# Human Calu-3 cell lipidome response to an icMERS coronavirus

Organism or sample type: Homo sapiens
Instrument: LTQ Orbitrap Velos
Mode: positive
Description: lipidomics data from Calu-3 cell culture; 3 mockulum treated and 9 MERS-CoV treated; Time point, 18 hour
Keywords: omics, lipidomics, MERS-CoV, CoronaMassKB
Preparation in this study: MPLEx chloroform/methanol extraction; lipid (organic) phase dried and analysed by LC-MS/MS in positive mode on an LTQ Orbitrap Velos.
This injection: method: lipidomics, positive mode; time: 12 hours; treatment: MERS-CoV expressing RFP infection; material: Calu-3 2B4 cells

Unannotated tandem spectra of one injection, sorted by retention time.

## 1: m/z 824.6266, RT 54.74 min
806.7027   385 | 766.7181   832 | 765.6357   322 | 742.7076   310 | 741.7103   87 | 726.7438   82 | 723.6008   140 | 641.5717   209 | 639.6880   1000 | 627.8447   121 |
625.6418   785 | 611.7272   61 | 464.4139   103 | 428.3467   52 | 387.4408   49 | 262.0993   146 | 222.0287   78 | 184.0029   397

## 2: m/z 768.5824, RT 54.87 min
709.4999   145 | 627.5715   61 | 527.3456   75 | 185.9747   42 | 184.9430   199 | 183.9657   1000

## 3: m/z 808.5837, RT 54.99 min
749.6021   157 | 748.6160   433 | 624.5995   63 | 184.0061   1000

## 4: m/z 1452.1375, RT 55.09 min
1393.1385   51 | 917.6743   95 | 760.6711   51 | 748.6606   135 | 735.6259   48 | 734.6195   665 | 732.6805   104 | 718.6558   1000 | 717.7985   77 | 692.6354   51

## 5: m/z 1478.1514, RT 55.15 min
1419.0995   60 | 943.7090   93 | 774.6302   136 | 761.5967   48 | 760.6089   716 | 744.6208   229 | 743.6492   60 | 742.6310   44 | 735.6779   46 | 734.6182   165 |
732.6480   100 | 718.6257   1000 | 717.8717   74

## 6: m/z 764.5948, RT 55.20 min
187.0812   91 | 186.0777   418 | 185.0769   400 | 184.0734   1000 | 124.9998   88

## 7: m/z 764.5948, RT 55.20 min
705.6256   137 | 187.0084   81 | 186.0350   373 | 185.0204   471 | 184.0294   1000

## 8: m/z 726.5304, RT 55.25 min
708.6260   368 | 707.6606   193 | 667.5333   56 | 601.6735   50 | 366.2787   477 | 365.2876   1000 | 364.2873   808 | 363.3111   200 | 362.3206   291 | 361.3165   221

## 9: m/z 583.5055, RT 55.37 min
565.5732   254 | 509.5681   79 | 491.5783   157 | 425.4670   46 | 287.2387   53 | 285.2463   131 | 279.2872   1000 | 277.3235   81 | 271.3421   41 | 269.2073   164 |
267.1810   66 | 261.2768   57 | 203.1385   68 | 201.1310   52 | 135.0452   45

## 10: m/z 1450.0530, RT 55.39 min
949.0197   79 | 947.8785   179 | 947.0139   79 | 873.7382   60 | 760.7557   416 | 744.8407   136 | 726.7466   212 | 725.6770   1000 | 724.5800   593 | 706.6132   90 |
704.5687   50 | 690.6496   297 | 584.5883   62 | 583.8267   64 | 484.3914   48 | 365.3237   80 | 364.2502   289 | 361.2902   97

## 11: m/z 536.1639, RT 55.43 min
415.0368   502 | 359.0285   105 | 344.9765   150 | 341.0177   155 | 326.9658   125 | 299.0617   654 | 281.0511   1000 | 239.0950   42 | 223.0637   105 | 221.0844   133 |
167.0554   48 | 149.0448   450 | 147.0656   161

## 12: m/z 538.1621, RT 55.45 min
417.0348   854 | 416.0366   145 | 415.0356   103 | 361.0255   133 | 346.9738   222 | 343.0154   202 | 328.9631   165 | 301.0590   679 | 300.0620   265 | 299.0614   550 |
283.0482   1000 | 282.0514   411 | 281.0511   874 | 223.0650   133 | 221.0842   153 | 151.0415   191 | 149.0448   751 | 147.0655   239

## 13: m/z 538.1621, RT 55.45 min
521.1765   1000 | 520.2094   65 | 505.1112   463 | 283.0383   121 | 282.0579   45 | 281.0486   86

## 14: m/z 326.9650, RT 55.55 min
309.3410   183 | 295.3434   56 | 283.2920   48 | 280.3209   103 | 266.9866   88 | 250.9955   1000 | 177.1141   164 | 174.9779   85 | 174.2134   122 | 165.0443   96 |
136.1357   59

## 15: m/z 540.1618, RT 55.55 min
419.0323   737 | 418.0343   233 | 417.0347   273 | 343.0144   145 | 303.0564   287 | 302.0594   243 | 301.0588   699 | 300.0624   213 | 299.0616   195 | 285.0454   412 |
284.0485   394 | 283.0483   1000 | 282.0516   295 | 281.0511   315 | 223.0789   130 | 151.0415   405 | 149.0447   551 | 147.0656   192

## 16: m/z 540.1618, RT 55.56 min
523.1952   1000 | 522.5343   128 | 507.1555   426 | 506.3604   45 | 285.0434   46 | 283.0982   103

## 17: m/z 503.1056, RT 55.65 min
415.0367   260 | 359.0284   124 | 344.9764   397 | 341.0173   192 | 326.9658   316 | 299.0616   588 | 281.0510   883 | 239.0952   71 | 221.0842   256 | 167.0554   118 |
149.0447   1000 | 147.0655   357

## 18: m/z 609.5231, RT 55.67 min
591.5930   318 | 573.5844   48 | 517.6010   76 | 355.1693   74 | 311.3220   72 | 305.2896   210 | 287.3530   57 | 285.2043   56 | 279.2764   1000 | 277.2511   54 |
269.2567   65 | 261.2856   54 | 203.1497   56 | 199.1319   42

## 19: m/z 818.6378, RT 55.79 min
760.7068   1000 | 759.6087   275 | 677.6203   124 | 633.6627   278 | 552.3586   45 | 183.9759   904

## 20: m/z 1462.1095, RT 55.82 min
1426.2783   45 | 886.3966   81 | 885.7300   807 | 884.7218   1000 | 762.7514   41 | 744.7882   112 | 732.7329   78 | 731.8282   44 | 730.8259   156 | 718.7598   200 |
693.0029   136 | 308.1671   142

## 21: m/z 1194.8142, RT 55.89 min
953.5959   91 | 899.6193   112 | 897.4824   403 | 896.5247   77 | 843.5527   115 | 841.3629   793 | 840.3130   109 | 787.5264   171 | 786.0468   50 | 785.2644   1000 |
783.9041   48 | 731.4700   634 | 729.3109   917 | 727.9989   69 | 675.4288   492 | 619.3286   300 | 563.2606   359

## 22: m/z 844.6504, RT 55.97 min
786.7170   1000 | 785.6761   830 | 784.8393   110 | 661.6553   48 | 659.7696   198 | 184.0743   81

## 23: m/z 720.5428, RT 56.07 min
579.5257   123 | 186.0778   51 | 185.0770   148 | 184.0733   1000

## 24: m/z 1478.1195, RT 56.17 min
943.6394   91 | 800.9895   61 | 787.7034   71 | 786.6155   170 | 774.7217   157 | 762.7166   99 | 760.7343   847 | 748.6851   48 | 744.5723   82 | 732.7485   136 |
718.7086   1000 | 717.6779   152 | 716.7140   71 | 692.7379   321 | 691.6217   42

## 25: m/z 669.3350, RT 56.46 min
652.4201   627 | 651.7372   155 | 340.0626   349 | 295.2973   1000 | 277.3086   127

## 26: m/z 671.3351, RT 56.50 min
654.3126   1000 | 653.2309   128 | 342.0294   211 | 341.0540   102 | 340.0897   125 | 297.3076   297 | 296.2819   199 | 295.3084   706 | 277.2957   102 | 266.3015   60

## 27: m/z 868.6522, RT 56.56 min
850.8154   131 | 833.6242   58 | 810.6864   1000 | 809.7192   536 | 809.0599   179 | 685.5021   290 | 683.7430   581 | 669.6403   55 | 604.6935   57 | 586.5052   53

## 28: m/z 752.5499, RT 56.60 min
734.6608   452 | 733.7059   172 | 611.6221   818 | 394.3520   503 | 393.3656   1000 | 392.3580   771 | 391.3361   63 | 390.3257   79 | 389.3619   118 | 388.3586   185 |
387.2996   110 | 366.3217   205 | 365.3249   453 | 364.3041   390 | 361.3075   149 | 360.3090   277 | 359.3176   185

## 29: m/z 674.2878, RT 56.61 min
657.6208   80 | 656.6737   298 | 655.5220   45 | 364.3325   1000 | 362.2950   87 | 311.2638   245

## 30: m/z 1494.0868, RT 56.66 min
1434.5581   70 | 944.6622   44 | 943.7537   60 | 917.7811   63 | 775.8008   80 | 774.7339   211 | 762.9145   117 | 761.7387   367 | 760.6265   1000 | 750.5272   50 |
748.7864   167 | 747.9592   75 | 746.7123   50 | 735.3560   46 | 734.6456   612 | 733.7109   475 | 732.7524   429 | 707.7982   45

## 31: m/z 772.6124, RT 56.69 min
729.5739   845 | 649.5594   73 | 631.6190   207 | 185.0039   191 | 184.0023   1000

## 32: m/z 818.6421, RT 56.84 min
775.6249   43 | 760.7250   81 | 759.5973   1000 | 677.6583   304 | 633.6996   100 | 619.6785   40 | 183.9750   200

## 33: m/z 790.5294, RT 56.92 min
747.5640   971 | 731.5973   84 | 667.5865   61 | 649.6021   990 | 605.6537   1000 | 186.0176   56 | 185.0277   70 | 184.0181   243

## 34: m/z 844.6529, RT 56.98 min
826.7500   127 | 801.7933   53 | 786.6514   1000 | 785.5634   652 | 784.5966   98 | 703.6591   569 | 661.4473   62 | 659.6953   812 | 645.6631   69 | 633.7578   51 |
467.3580   53 | 462.3836   54 | 184.0129   176

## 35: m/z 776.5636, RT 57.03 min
758.6594   153 | 591.6831   65 | 418.3480   56 | 390.3210   1000 | 387.3572   320 | 185.0272   128 | 184.0049   586

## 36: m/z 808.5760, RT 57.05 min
808.5832   161 | 749.5089   312 | 625.5164   603 | 603.5347   204 | 184.0734   1000 | 146.9818   351

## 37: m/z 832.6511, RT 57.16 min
649.5167   135 | 184.0731   1000 | 146.9816   235 | 124.9997   72

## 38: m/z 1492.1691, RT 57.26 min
1433.0127   73 | 957.6881   91 | 901.6522   44 | 788.6665   145 | 774.6431   1000 | 748.6553   62 | 747.6765   82 | 746.6956   155 | 745.6618   141 | 744.6294   109 |
732.6384   121 | 718.6123   937

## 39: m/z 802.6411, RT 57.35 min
603.6970   101 | 390.3394   44 | 185.0269   198 | 184.0209   1000

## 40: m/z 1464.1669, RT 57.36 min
1405.2811   58 | 927.7628   95 | 903.7831   44 | 759.7308   42 | 758.7349   126 | 746.7123   106 | 745.7062   279 | 744.7042   829 | 734.7418   112 | 720.7292   1000 |
719.7363   274 | 718.7070   213

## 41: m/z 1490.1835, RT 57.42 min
928.7448   68 | 927.7332   50 | 759.6807   139 | 758.6650   126 | 746.6682   298 | 745.6858   1000 | 744.6927   926

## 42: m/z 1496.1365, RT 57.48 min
1436.0728   48 | 1123.9171   57 | 959.7720   47 | 958.9041   120 | 957.7627   93 | 790.7776   87 | 789.7450   161 | 788.7148   121 | 776.6554   429 | 775.6974   804 |
774.6611   496 | 747.7162   78 | 736.7810   46 | 735.6716   126 | 734.7347   105 | 722.7136   417 | 721.6785   1000 | 720.6245   750

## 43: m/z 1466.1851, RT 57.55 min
1407.2716   76 | 929.7310   81 | 928.7677   53 | 903.7152   70 | 760.7429   141 | 759.6645   78 | 758.7081   51 | 747.7390   88 | 746.6797   757 | 745.6734   374 |
744.7084   248 | 735.6567   66 | 734.6980   130 | 722.6553   180 | 721.6812   534 | 720.6769   1000 | 719.7853   84

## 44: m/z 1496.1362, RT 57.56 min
1139.9141   446 | 1138.3284   472 | 1126.0421   246 | 986.8623   174 | 796.7026   515 | 790.8666   263 | 778.7324   213 | 777.5914   303 | 776.6863   341 | 775.6313   825 |
766.7312   221 | 749.9524   189 | 736.7659   177 | 735.8608   211 | 724.6918   199 | 723.7145   557 | 722.6821   1000 | 721.8269   964

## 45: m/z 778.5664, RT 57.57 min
760.6459   444 | 759.6677   144 | 394.3505   448 | 393.3423   1000 | 392.3494   732 | 390.3045   576 | 389.3480   232 | 387.3260   217 | 386.3238   370 | 385.3257   212 |
184.0152   78

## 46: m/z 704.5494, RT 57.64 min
686.6041   371 | 685.6431   141 | 392.3542   67 | 391.2965   106 | 390.2707   51 | 366.2505   529 | 365.2592   1000 | 364.2765   719 | 341.2928   176 | 340.2816   301 |
339.2873   151 | 184.0148   42

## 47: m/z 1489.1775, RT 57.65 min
928.7777   43 | 927.7437   60 | 759.6782   56 | 758.7075   112 | 745.6636   547 | 744.6582   1000

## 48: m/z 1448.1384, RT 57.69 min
746.6899   1000 | 745.6678   182 | 744.6982   149 | 604.6261   51 | 603.7347   69

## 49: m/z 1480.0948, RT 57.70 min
1421.2993   117 | 903.7759   44 | 774.6866   92 | 761.8107   77 | 760.6456   675 | 748.7600   106 | 747.7582   169 | 746.7268   375 | 746.0703   74 | 735.8315   59 |
734.7532   268 | 733.8154   102 | 720.6783   1000 | 719.6643   41 | 718.6980   45

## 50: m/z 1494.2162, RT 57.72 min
1434.3544   44 | 930.8396   80 | 929.7876   65 | 762.7506   45 | 761.7611   169 | 760.7823   108 | 748.7234   240 | 747.7397   1000 | 746.7227   866

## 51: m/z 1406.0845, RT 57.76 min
926.8728   117 | 925.9067   178 | 704.6874   302 | 703.6248   1000 | 702.6180   675 | 685.7155   67 | 684.5474   41 | 563.6102   49 | 562.6399   120 | 561.6209   127 |
462.4664   49 | 391.3688   52 | 365.3318   183 | 364.3203   461 | 339.2910   173

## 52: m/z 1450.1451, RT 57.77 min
748.6981   809 | 747.6583   1000 | 746.7244   454 | 745.9747   63 | 732.6724   81 | 725.6738   43 | 720.6945   92 | 705.6108   54 | 704.5043   82 | 702.9580   68 |
364.3786   48

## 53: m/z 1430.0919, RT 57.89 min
1320.8845   44 | 1270.8560   57 | 1268.4454   46 | 1227.1110   46 | 1006.1549   62 | 695.1614   44 | 688.3793   53 | 675.4071   41 | 668.1511   45 | 551.5947   46 |
530.9296   50 | 503.4111   44 | 390.2769   121 | 364.2623   107 | 341.9388   47 | 339.2893   1000 | 96.9238   43 | 95.0850   55

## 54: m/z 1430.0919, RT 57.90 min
950.8551   421 | 728.5657   1000 | 726.6456   59 | 710.6101   59 | 702.6135   615 | 684.6123   45 | 587.5844   155 | 561.5988   98 | 462.3669   50 | 390.3009   378 |
364.2745   189 | 339.2919   200

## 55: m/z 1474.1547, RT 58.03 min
1456.0527   190 | 1164.9619   130 | 1112.8573   96 | 973.0135   90 | 912.7234   44 | 879.6078   55 | 871.6012   50 | 868.5685   68 | 772.6654   1000 | 755.7645   50 |
746.7811   225 | 730.7587   43 | 704.9944   69 | 563.6636   126

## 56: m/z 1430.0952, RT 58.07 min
952.8833   305 | 951.9156   322 | 730.7153   445 | 729.6150   1000 | 728.6017   873 | 704.6007   602 | 703.5922   516 | 702.6106   343 | 588.6572   177 | 587.6410   137 |
563.5869   678 | 562.7173   87 | 391.3195   190 | 390.2495   563 | 365.3491   108 | 364.2571   204 | 340.3407   123 | 339.3429   300

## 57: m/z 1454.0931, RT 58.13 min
974.8291   126 | 952.7955   157 | 752.6051   1000 | 751.6903   78 | 750.5986   46 | 734.6848   46 | 702.5759   353 | 611.5453   114 | 561.5321   66 | 392.2667   346 |
364.2295   119 | 361.2656   95 | 339.2633   47

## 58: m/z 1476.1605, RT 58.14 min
1417.2371   46 | 1182.0629   40 | 927.6621   57 | 786.6274   152 | 774.6183   111 | 773.6995   93 | 772.6417   229 | 760.5726   96 | 758.6588   286 | 755.4651   100 |
746.7439   350 | 744.7289   1000 | 732.6386   717 | 731.6437   61 | 730.5653   96 | 718.8364   51

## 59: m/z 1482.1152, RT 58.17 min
946.2078   121 | 931.0790   127 | 918.7261   179 | 775.7911   300 | 762.6161   407 | 761.7582   318 | 760.7892   382 | 750.7812   199 | 749.7929   212 | 748.8383   197 |
747.7179   1000 | 746.8064   559 | 736.9927   172 | 735.7818   583 | 734.8319   422 | 720.8721   592 | 719.8132   145 | 394.4691   208

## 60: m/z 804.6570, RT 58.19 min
786.7177   79 | 746.6827   246 | 663.6248   342 | 619.6682   69 | 605.6255   1000 | 419.3873   45 | 415.3700   216 | 390.3136   472
